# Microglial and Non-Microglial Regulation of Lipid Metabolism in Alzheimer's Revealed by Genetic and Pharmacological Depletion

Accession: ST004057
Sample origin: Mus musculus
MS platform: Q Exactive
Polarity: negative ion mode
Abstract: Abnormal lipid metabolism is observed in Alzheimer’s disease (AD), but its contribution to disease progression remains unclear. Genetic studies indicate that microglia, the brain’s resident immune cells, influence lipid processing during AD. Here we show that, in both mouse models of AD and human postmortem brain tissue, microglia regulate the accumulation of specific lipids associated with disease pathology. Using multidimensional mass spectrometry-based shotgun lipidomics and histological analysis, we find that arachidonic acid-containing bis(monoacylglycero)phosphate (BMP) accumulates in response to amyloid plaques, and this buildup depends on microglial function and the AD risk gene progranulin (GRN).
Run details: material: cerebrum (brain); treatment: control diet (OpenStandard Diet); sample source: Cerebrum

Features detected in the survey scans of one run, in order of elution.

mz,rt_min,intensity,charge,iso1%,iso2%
756.934,2.60,4.7e4,1,50,-
770.504,2.60,4.7e4,-,-,-
599.319,2.60,4.6e4,-,-,-
733.483,2.60,4.6e4,-,-,-
802.558,2.60,4.5e4,-,-,-
854.495,2.60,4.5e4,-,-,-
774.496,2.60,4.4e4,-,-,-
613.301,2.60,4.4e4,-,-,-
680.954,2.60,4.4e4,-,-,-
710.970,2.60,4.3e4,2,76,-
678.906,2.60,4.2e4,-,-,-
784.985,2.60,4.1e4,-,-,-
722.339,2.60,4.1e4,-,-,-
719.467,2.60,4.1e4,-,-,-
786.390,2.60,4.1e4,-,-,-
614.463,2.60,4.0e4,-,-,-
802.406,2.60,4.0e4,-,-,-
717.939,2.60,4.0e4,-,-,-
830.532,2.60,3.9e4,-,-,-
868.948,2.60,3.9e4,-,-,-
727.545,2.60,3.7e4,-,-,-
752.007,2.60,3.7e4,-,-,-
796.986,2.60,3.7e4,-,-,-
722.511,2.60,3.6e4,-,-,-
876.621,2.60,3.5e4,-,-,-
838.539,2.60,3.5e4,-,-,-
821.543,2.60,3.5e4,-,-,-
970.936,2.60,3.4e4,-,-,-
589.460,2.60,3.1e4,-,-,-
628.909,2.60,3.1e4,-,-,-
861.231,2.60,3.0e4,-,-,-
907.531,2.60,3.0e4,-,-,-
700.537,2.60,2.9e4,-,-,-
843.592,2.60,2.9e4,-,-,-
660.953,2.60,2.9e4,-,-,-
795.515,2.60,2.8e4,-,-,-
685.515,2.60,2.7e4,-,-,-
647.463,2.60,2.5e4,-,-,-
710.372,2.60,2.4e4,-,-,-
587.502,2.60,2.4e4,-,-,-
981.842,2.60,2.3e4,-,-,-
563.301,2.60,2.3e4,-,-,-
699.587,2.60,2.2e4,-,-,-
973.122,2.60,2.2e4,-,-,-
825.929,2.61,1.4e5,-,-,-
617.945,2.61,6.9e4,-,-,-
919.835,2.61,5.8e4,-,-,-
575.955,2.61,5.1e4,-,-,-
859.427,2.61,4.8e4,-,-,-
577.453,2.61,4.2e4,-,-,-
640.946,2.61,3.6e4,-,-,-
782.495,2.61,3.5e4,-,-,-
584.354,2.61,2.9e4,-,-,-
703.192,2.61,2.7e4,-,-,-
739.380,2.61,2.7e4,-,-,-
783.930,2.61,2.3e4,-,-,-
567.435,2.61,2.2e4,-,-,-
664.426,2.62,2.6e4,-,-,-
659.449,2.62,2.5e4,-,-,-
795.442,2.62,2.3e4,-,-,-
700.526,2.63,2.6e4,-,-,-
765.524,2.63,2.4e4,-,-,-
655.308,2.63,3.1e4,-,-,-
559.455,2.63,2.7e4,-,-,-
565.282,2.63,2.2e4,-,-,-
797.531,2.64,7.8e4,-,-,-
974.552,2.64,3.7e4,-,-,-
760.440,2.64,3.3e4,-,-,-
586.322,2.64,2.9e4,-,-,-
818.839,2.64,2.4e4,-,-,-
643.381,2.65,1.6e5,-,-,-
736.483,2.65,1.5e5,-,-,-
688.390,2.65,1.4e5,-,-,-
833.515,2.65,1.4e5,-,-,-
773.491,2.65,1.3e5,2,62,-
735.476,2.65,1.3e5,-,-,-
943.538,2.65,1.2e5,-,-,-
858.925,2.65,1.2e5,-,-,-
863.562,2.65,1.1e5,-,-,-
580.962,2.65,1.1e5,-,-,-
721.335,2.65,1.1e5,-,-,-
727.507,2.65,1.0e5,-,-,-
984.824,2.65,1.0e5,-,-,-
626.949,2.65,1.0e5,-,-,-
723.494,2.65,1.0e5,-,-,-
812.542,2.65,9.9e4,-,-,-
906.632,2.65,9.7e4,-,-,-
760.484,2.65,9.3e4,-,-,-
725.490,2.65,8.8e4,2,84,-
591.476,2.65,8.8e4,1,39,-
630.375,2.65,8.8e4,-,-,-
801.402,2.65,8.5e4,-,-,-
759.463,2.65,8.5e4,-,-,-
769.500,2.65,8.1e4,-,-,-
764.522,2.65,8.0e4,-,-,-
732.479,2.65,7.5e4,-,-,-
960.932,2.65,6.1e4,-,-,-
584.949,2.65,5.9e4,-,-,-
926.424,2.65,5.6e4,-,-,-
776.940,2.65,5.6e4,-,-,-
